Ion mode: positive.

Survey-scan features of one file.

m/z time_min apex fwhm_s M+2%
143.960 7.46 1.1e1 5 -
102.091 7.47 2.2e1 11 -
323.084 7.48 1.9e1 5 -
100.013 7.48 7.1e0 2 -
275.893 7.48 5.1e0 4 -
165.136 7.48 3.1e1 5 -
111.987 7.48 2.2e1 6 -
112.961 7.48 1.3e1 6 -
183.995 7.48 5.1e0 6 -
165.130 7.49 3.2e1 4 -
102.030 7.49 7.8e0 5 -
156.971 7.51 8.1e0 4 -
141.005 7.51 6.7e0 3 -
201.008 7.53 2.8e1 4 -
114.972 7.53 1.1e1 6 -
685.442 7.54 5.9e0 3 -
267.075 7.55 2.7e1 4 -
253.078 7.55 1.3e1 4 -
167.147 7.56 9.1e0 3 -
117.963 7.56 7.1e0 6 -
139.993 7.57 1.5e1 7 -
171.995 7.57 9.1e0 4 -
115.970 7.58 2.1e1 2 -
111.520 7.58 1.2e1 6 -
113.017 7.58 7.0e0 5 -
101.509 7.58 5.1e0 6 -
165.127 7.59 2.0e1 4 -
100.011 7.59 1.0e1 4 -
139.965 7.59 1.2e1 8 -
112.016 7.60 3.7e1 6 -
308.094 7.60 1.7e1 4 -
169.982 7.60 1.5e1 8 -
165.987 7.60 6.4e0 5 -
150.137 7.60 5.1e0 4 -
201.012 7.61 3.2e1 13 -
182.985 7.61 3.2e1 7 -
125.098 7.62 6.3e0 6 -
652.217 7.62 5.1e0 4 -
387.172 7.63 2.3e1 3 -
158.008 7.63 1.1e1 8 -
353.236 7.64 4.5e1 5 -
167.143 7.64 1.8e1 5 -
273.087 7.64 3.5e1 2 -
237.152 7.64 2.4e1 4 -
105.074 7.64 2.1e1 5 -
115.085 7.64 8.1e0 4 -
137.134 7.65 3.0e1 5 -
119.089 7.65 2.9e1 3 -
486.244 7.65 1.3e1 4 -
137.986 7.65 4.9e0 4 -
237.146 7.66 2.2e1 4 -
213.153 7.66 1.2e1 3 -
137.099 7.66 8.8e0 4 -
241.891 7.67 1.2e1 4 -
140.999 7.67 8.1e0 7 -
297.097 7.67 7.1e0 3 -
111.524 7.69 1.1e1 6 -
790.107 7.69 5.5e0 4 -
139.988 7.70 2.9e1 4 -
267.111 7.70 1.3e1 4 -
142.961 7.70 8.1e0 3 -
100.012 7.71 4.1e0 4 -
185.990 7.72 1.9e1 8 -
156.998 7.72 5.1e0 3 -
100.512 7.73 1.8e1 10 -
538.143 7.73 5.1e0 4 -
155.003 7.74 4.2e1 19 -
112.521 7.74 1.0e1 6 -
113.016 7.75 7.1e0 5 -
159.971 7.75 7.1e0 2 -
241.896 7.76 1.6e1 4 -
124.964 7.77 6.1e0 3 -
112.020 7.79 4.2e1 16 -
171.996 7.80 1.2e1 3 -
111.523 7.80 1.2e1 2 -
102.095 7.80 2.8e1 28 -
110.523 7.80 6.1e0 4 -
219.023 7.80 5.1e0 3 -
142.968 7.81 1.7e1 4 -
112.963 7.82 1.6e1 8 -
158.005 7.82 8.5e0 6 -
114.971 7.85 1.3e1 4 -
186.964 7.86 3.7e1 9 -
115.968 7.86 2.2e1 7 -
239.894 7.86 4.7e0 3 -
257.232 7.86 2.0e1 4 -
682.277 7.86 1.1e1 5 -
241.884 7.88 1.6e1 5 -
112.517 7.88 1.0e1 3 -
243.892 7.88 6.1e0 5 -
130.017 7.88 6.1e0 5 -
576.218 7.88 5.1e0 5 -
567.315 7.89 4.3e1 5 -
638.245 7.89 3.8e1 7 -
113.015 7.89 8.1e0 3 -
531.301 7.90 2.0e1 3 -
159.972 7.90 1.3e1 5 -
139.994 7.91 2.0e1 7 -
513.271 7.91 6.5e0 7 -
698.259 7.91 5.1e0 4 -
201.015 7.92 3.7e1 6 -
110.021 7.92 2.8e1 30 -
146.978 7.92 5.9e0 5 -
185.992 7.93 2.0e1 7 -
169.984 7.93 1.6e1 9 -
112.959 7.94 1.1e1 5 -
144.986 7.95 7.7e0 4 -
110.525 7.96 7.1e0 5 -
129.956 7.96 5.1e0 5 -
550.312 7.97 2.3e1 3 -
201.009 7.97 2.7e1 6 -
111.985 7.97 2.2e1 19 -
114.970 7.97 1.1e1 5 -
102.015 7.98 8.1e0 2 -
260.900 7.98 7.1e0 2 -
241.892 7.99 2.1e1 4 -
115.969 8.01 2.0e1 11 -
100.013 8.01 5.1e0 6 -
243.890 8.01 5.1e0 6 -
130.009 8.01 5.1e0 4 -
531.310 8.02 8.1e0 5 -
101.509 8.02 5.1e0 4 -
125.982 8.03 6.1e0 5 -
112.019 8.04 4.3e1 16 -
301.263 8.04 1.7e1 4 -
158.006 8.05 9.1e0 5 -
638.234 8.06 1.5e1 6 -
124.967 8.07 5.1e0 2 -
149.957 8.08 6.8e0 3 -
201.013 8.10 3.3e1 3 -
169.983 8.10 2.0e1 8 -
303.887 8.10 9.5e0 4 -
156.967 8.10 6.9e0 5 -
156.011 8.10 6.1e0 4 -
282.912 8.10 5.1e0 4 -
171.995 8.11 1.5e1 10 -
155.004 8.12 4.1e1 9 -
165.988 8.12 7.1e0 3 -
142.966 8.13 1.3e1 7 -
100.015 8.13 8.1e0 7 -
102.033 8.13 7.1e0 8 -
125.986 8.13 6.1e0 5 -
153.016 8.13 5.1e0 3 -
115.968 8.13 2.0e1 5 -
112.519 8.13 9.1e0 10 -
236.954 8.14 7.1e0 5 -
186.961 8.15 3.3e1 13 -
258.888 8.15 8.1e0 4 -
102.130 8.15 4.1e0 4 -
144.988 8.17 5.1e0 5 -
110.023 8.19 3.3e1 7 -
158.006 8.19 8.1e0 3 -
243.895 8.19 7.6e0 5 -
110.019 8.20 2.9e1 17 -
102.094 8.20 2.6e1 14 -
115.965 8.20 2.0e1 4 -
143.965 8.21 1.7e1 12 -
131.972 8.22 5.1e0 3 -
201.017 8.24 3.9e1 5 -
111.520 8.24 1.3e1 9 -
114.977 8.24 1.2e1 6 -
313.908 8.24 5.1e0 5 -
153.994 8.24 5.1e0 3 -
124.960 8.24 5.1e0 3 -
241.889 8.25 2.3e1 3 -
111.987 8.25 2.2e1 11 -
169.979 8.28 2.0e1 3 -
111.524 8.28 1.3e1 5 -
158.004 8.28 7.1e0 4 -
155.004 8.29 4.4e1 13 -
182.986 8.29 3.9e1 11 -
114.973 8.30 1.3e1 5 -
171.995 8.30 9.1e0 2 -
143.960 8.31 1.6e1 4 -
125.968 8.32 5.1e0 6 -
145.935 8.33 1.2e1 10 -
110.023 8.34 2.4e1 3 -
156.983 8.35 1.1e1 5 -
186.964 8.35 3.4e1 3 -
201.012 8.37 3.1e1 6 -
153.982 8.37 8.5e0 8 -
112.515 8.37 7.1e0 2 -
140.960 8.38 7.1e0 3 -
140.991 8.38 5.9e0 5 -
117.959 8.39 8.1e0 4 -
139.989 8.40 2.1e1 5 -
102.091 8.40 2.1e1 6 -
111.984 8.41 2.0e1 4 -
107.076 8.41 8.1e0 3 -
112.522 8.42 1.1e1 4 -
228.199 8.43 1.0e1 6 -
114.969 8.43 9.8e0 8 -
101.074 8.43 7.0e0 8 -
110.522 8.44 6.1e0 6 -
113.020 8.45 1.1e1 5 -
185.986 8.46 2.0e1 15 -
169.978 8.46 1.7e1 9 -
171.993 8.46 9.3e0 4 -
102.093 8.46 2.5e1 4 -
153.994 8.46 5.1e0 5 -
141.001 8.47 1.6e1 4 -
155.002 8.49 4.3e1 3 -
111.988 8.50 1.9e1 5 -
156.015 8.50 7.1e0 4 -
112.964 8.51 1.8e1 5 -
114.074 8.51 5.1e0 3 -
110.517 8.51 4.1e0 6 -
101.510 8.52 5.8e0 8 -
100.511 8.53 2.4e1 21 -
155.978 8.54 5.1e0 5 -
113.021 8.57 8.8e0 3 -
303.891 8.57 1.1e1 3 -
258.900 8.58 1.6e1 4 -
112.522 8.58 1.0e1 6 -
169.986 8.60 1.7e1 4 -
143.965 8.60 1.4e1 13 -
156.986 8.60 1.1e1 6 -
111.980 8.61 2.8e1 6 -
111.521 8.63 1.6e1 12 -
110.521 8.63 6.1e0 4 -
169.983 8.64 1.6e1 4 -
171.992 8.64 9.1e0 4 -
147.975 8.64 6.1e0 7 -
102.033 8.64 6.1e0 5 -
112.517 8.65 6.1e0 5 -
129.955 8.65 5.1e0 4 -
186.963 8.66 3.5e1 7 -
112.965 8.66 1.7e1 15 -
114.969 8.67 1.0e1 4 -
100.008 8.67 5.1e0 6 -
102.093 8.68 2.2e1 10 -
112.962 8.68 1.9e1 4 -
185.993 8.69 1.4e1 3 -
159.969 8.69 1.1e1 6 -
275.906 8.69 8.1e0 6 -
144.985 8.70 7.1e0 3 -
102.013 8.70 5.4e0 3 -
142.968 8.71 1.3e1 4 -
146.981 8.71 5.1e0 3 -
137.988 8.71 5.1e0 4 -
201.011 8.72 3.6e1 8 -
117.941 8.72 8.1e0 3 -
275.898 8.73 9.1e0 5 -
114.973 8.74 1.1e1 5 -
100.510 8.74 2.2e1 9 -
115.968 8.74 2.0e1 16 -
101.007 8.75 5.1e0 4 -
139.993 8.76 2.3e1 7 -
241.891 8.76 2.1e1 7 -
196.001 8.76 5.1e0 5 -
186.965 8.77 3.8e1 4 -
169.978 8.78 1.7e1 3 -
117.963 8.78 1.1e1 3 -
158.008 8.79 1.2e1 7 -
112.018 8.79 4.3e1 2 -
110.019 8.79 3.3e1 12 -
139.990 8.82 2.1e1 3 -
111.987 8.82 1.8e1 4 -
127.973 8.82 6.1e0 5 -
113.016 8.82 5.7e0 3 -
107.071 8.83 5.1e0 4 -
102.096 8.84 2.3e1 8 -
137.991 8.84 6.9e0 5 -
143.963 8.85 1.7e1 4 -
156.994 8.85 1.2e1 3 -
165.989 8.85 9.5e0 6 -
243.889 8.87 7.1e0 7 -
111.983 8.88 2.2e1 3 -
241.888 8.88 2.0e1 5 -
149.956 8.90 8.1e0 3 -
114.966 8.90 1.1e1 7 -
148.967 8.90 5.1e0 4 -
114.970 8.91 1.2e1 4 -
125.970 8.91 7.8e0 4 -
130.970 8.92 3.6e1 5 -
282.912 8.93 7.1e0 4 -
242.888 8.93 5.1e0 7 -
112.520 8.95 1.0e1 4 -
223.989 8.95 7.1e0 6 -
184.981 8.96 1.8e1 4 -
171.995 8.96 1.6e1 4 -
145.934 8.96 1.2e1 3 -
102.133 8.96 4.1e0 4 -
130.973 8.97 3.6e1 5 -
112.517 8.97 8.0e0 5 -
110.522 8.97 7.9e0 5 -
100.510 8.98 2.6e1 7 -
113.017 8.98 1.3e1 5 -
433.246 8.99 2.4e1 8 -
488.257 9.00 1.1e1 4 -
489.102 9.01 9.1e0 4 -
100.015 9.01 5.1e0 5 -
121.067 9.01 3.9e1 8 -
267.130 9.01 3.6e1 7 -
184.986 9.01 1.7e1 3 -
404.217 9.02 3.7e1 5 -
110.524 9.02 5.1e0 4 -
105.073 9.03 4.5e1 10 -
153.019 9.03 5.1e0 4 -
139.024 9.03 4.7e0 4 -
111.985 9.04 1.8e1 3 -
141.001 9.04 1.5e1 5 -
467.227 9.04 1.4e1 3 -
420.222 9.04 8.1e0 5 -
474.246 9.05 3.7e1 5 -
419.236 9.06 2.9e1 8 -
389.197 9.06 2.7e1 3 -
114.976 9.07 1.2e1 7 -
488.249 9.07 1.1e1 4 -
101.067 9.07 5.1e0 5 -
111.989 9.08 2.0e1 4 -
106.075 9.09 6.1e0 4 -
143.964 9.10 1.8e1 4 -
467.233 9.11 1.8e1 5 -
489.257 9.11 6.1e0 5 -
171.162 9.11 5.1e0 2 -
186.963 9.12 3.3e1 8 -
110.519 9.12 7.1e0 3 -
124.964 9.12 4.2e0 4 -
433.254 9.12 2.2e1 6 -
111.520 9.12 2.2e1 4 -
159.972 9.12 1.7e1 4 -
121.069 9.14 2.9e1 9 -
466.232 9.14 2.6e1 4 -
486.093 9.14 1.2e1 5 -
102.093 9.15 2.3e1 41 -
433.242 9.15 1.7e1 6 -
411.162 9.15 6.1e0 5 -
201.012 9.16 3.1e1 7 -
114.975 9.16 9.1e0 4 -
110.523 9.16 7.1e0 5 -
145.924 9.17 6.4e0 4 -
419.232 9.17 2.4e1 3 -
169.979 9.17 1.7e1 4 -
140.999 9.17 1.0e1 8 -
100.014 9.17 8.1e0 5 -
111.523 9.19 1.7e1 9 -
467.241 9.19 8.1e0 4 -
100.514 9.21 2.4e1 4 -
466.222 9.22 2.5e1 6 -
391.296 9.23 8.1e0 4 -
169.986 9.24 1.7e1 5 -
419.226 9.25 2.0e1 4 -
156.968 9.25 6.1e0 4 -
139.995 9.26 2.9e1 4 -
410.168 9.26 1.4e1 5 -
267.125 9.27 1.9e1 3 -
111.987 9.28 2.2e1 8 -
100.011 9.29 8.8e0 7 -
115.970 9.31 2.6e1 11 -
139.990 9.32 2.1e1 4 -
169.979 9.34 1.6e1 9 -
144.984 9.34 6.1e0 5 -
130.008 9.34 5.1e0 5 -
115.966 9.34 2.0e1 4 -
111.987 9.35 2.5e1 3 -
146.982 9.35 4.9e0 3 -
112.959 9.36 1.3e1 3 -
186.957 9.37 2.5e1 3 -
171.996 9.37 9.8e0 7 -
158.004 9.37 9.1e0 7 -
147.973 9.37 6.1e0 4 -
153.991 9.39 8.1e0 5 -
201.013 9.41 4.2e1 12 -
100.510 9.42 3.0e1 13 -
153.013 9.42 5.1e0 4 -
111.522 9.43 1.8e1 16 -
101.008 9.44 5.1e0 5 -
275.209 9.44 5.1e0 3 -
130.971 9.45 4.1e1 31 -
112.518 9.45 1.6e1 19 -
169.983 9.45 1.6e1 6 -
149.032 9.45 6.1e0 4 -
184.992 9.45 2.1e1 8 -
145.930 9.46 1.0e1 6 -
165.990 9.47 7.7e0 4 -
241.890 9.48 2.6e1 6 -
115.969 9.48 2.3e1 9 -
258.895 9.48 1.3e1 3 -
125.972 9.48 5.1e0 3 -
172.000 9.49 1.0e1 5 -
153.986 9.49 7.1e0 5 -
141.002 9.50 1.3e1 8 -
102.131 9.50 6.1e0 11 -
143.969 9.52 2.8e1 3 -
101.074 9.53 1.1e1 4 -
111.982 9.54 2.0e1 11 -
185.993 9.55 1.8e1 4 -
149.956 9.55 1.1e1 2 -
130.006 9.55 7.9e0 3 -
185.986 9.56 2.1e1 8 -
112.958 9.56 1.2e1 4 -
139.985 9.57 2.7e1 4 -
102.511 9.57 6.1e0 5 -
111.986 9.58 2.3e1 7 -
159.974 9.58 1.3e1 5 -
101.069 9.58 7.3e0 4 -
127.975 9.59 6.1e0 5 -
182.983 9.61 3.6e1 2 -
200.001 9.61 7.1e0 5 -
